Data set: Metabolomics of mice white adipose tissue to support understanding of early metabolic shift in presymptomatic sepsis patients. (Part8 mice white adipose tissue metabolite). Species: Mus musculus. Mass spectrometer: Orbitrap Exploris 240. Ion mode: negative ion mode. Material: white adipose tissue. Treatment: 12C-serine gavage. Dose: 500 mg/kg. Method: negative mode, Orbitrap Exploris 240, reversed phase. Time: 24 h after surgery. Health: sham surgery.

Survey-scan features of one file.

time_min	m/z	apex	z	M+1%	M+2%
9.53	223.951	3.5e4	-	-	-
9.53	218.952	3.4e4	-	-	-
9.53	330.827	3.0e4	-	-	-
9.53	173.876	2.9e4	-	-	-
9.54	617.358	1.3e5	1	25	-
9.54	172.894	5.9e4	-	-	-
9.54	327.906	4.7e4	-	-	-
9.54	347.841	3.2e4	-	-	-
9.54	488.808	2.8e4	-	-	-
9.54	105.017	2.8e4	-	-	-
9.55	518.831	3.2e4	-	-	-
9.55	126.905	3.2e4	-	-	-
9.55	483.792	3.1e4	-	-	-
9.57	673.742	4.0e4	-	-	-
9.57	344.864	2.9e4	-	-	-
9.57	679.705	2.8e4	-	-	-
9.57	261.900	2.7e4	-	-	-
9.58	654.806	3.5e4	-	-	-
9.58	102.957	2.7e4	-	-	-
9.59	661.384	7.9e4	-	-	-
9.59	608.735	3.4e4	-	-	-
9.59	343.893	3.0e4	-	-	-
9.59	790.695	2.7e4	-	-	-
9.60	147.942	3.1e4	-	-	-
9.60	404.954	3.0e4	-	-	-
9.60	228.897	2.9e4	-	-	-
9.60	174.961	2.9e4	-	-	-
9.61	223.901	1.3e5	-	-	-
9.61	219.951	1.1e5	-	-	-
9.61	127.942	6.2e4	-	-	-
9.61	426.829	4.2e4	-	-	-
9.61	288.936	3.6e4	-	-	-
9.61	285.853	3.5e4	-	-	-
9.61	174.951	3.1e4	-	-	-
9.61	507.876	3.0e4	-	-	-
9.61	248.922	2.9e4	-	-	-
9.61	174.865	2.6e4	-	-	-
9.62	690.750	4.5e4	-	-	-
9.62	159.008	2.7e4	-	-	-
9.63	102.934	8.2e4	-	-	-
9.63	705.411	5.9e4	-	-	-
9.63	346.864	4.0e4	-	-	-
9.63	550.799	3.4e4	-	-	-
9.64	186.934	4.2e4	-	-	-
9.64	141.936	3.7e4	-	-	-
9.64	616.767	3.4e4	-	-	-
9.64	535.807	3.1e4	-	-	-
9.65	452.923	4.0e4	-	-	-
9.65	417.849	3.5e4	-	-	-
9.65	89.941	3.3e4	-	-	-
9.66	619.767	6.3e4	-	-	-
9.66	166.994	4.2e4	-	-	-
9.66	778.711	3.8e4	-	-	-
9.66	320.834	3.3e4	-	-	-
9.66	214.926	3.1e4	-	-	-
9.66	159.887	3.1e4	-	-	-
9.66	157.863	3.0e4	-	-	-
9.68	362.941	6.1e4	-	-	-
9.68	203.074	4.9e4	-	-	-
9.68	860.677	3.7e4	-	-	-
9.68	182.902	3.5e4	-	-	-
9.68	190.923	3.1e4	-	-	-
9.68	146.942	2.7e4	-	-	-
9.68	372.900	2.6e4	-	-	-
9.69	446.089	6.6e4	-	-	-
9.69	209.919	4.7e4	-	-	-
9.69	450.841	4.0e4	-	-	-
9.69	123.911	2.9e4	-	-	-
9.69	402.851	2.9e4	-	-	-
9.69	215.862	2.8e4	-	-	-
9.70	295.882	4.4e4	-	-	-
9.70	436.060	4.3e4	-	-	-
9.70	184.890	4.2e4	-	-	-
9.70	418.846	2.9e4	-	-	-
9.70	324.846	2.9e4	-	-	-
9.70	606.734	2.6e4	-	-	-
9.71	321.872	3.0e4	-	-	-
9.72	308.864	5.9e4	-	-	-
9.72	266.896	4.5e4	-	-	-
9.72	603.794	2.7e4	-	-	-
9.73	132.923	3.9e4	-	-	-
9.73	100.953	3.7e4	-	-	-
9.73	518.831	3.0e4	-	-	-
9.73	191.946	3.0e4	-	-	-
9.73	180.919	2.6e4	-	-	-
9.74	112.988	4.5e4	-	-	-
9.74	101.981	4.2e4	-	-	-
9.74	348.839	4.0e4	-	-	-
9.74	149.004	3.6e4	-	-	-
9.74	276.896	3.1e4	-	-	-
9.74	815.679	3.0e4	-	-	-
9.74	306.908	2.8e4	-	-	-
9.74	134.988	2.7e4	-	-	-
9.75	384.935	6.2e4	-	-	-
9.75	141.936	2.8e4	-	-	-
9.75	388.890	2.7e4	-	-	-
9.76	219.950	8.8e4	-	-	-
9.76	75.009	3.0e4	-	-	-
9.76	261.881	2.6e4	-	-	-
9.77	124.891	3.5e4	-	-	-
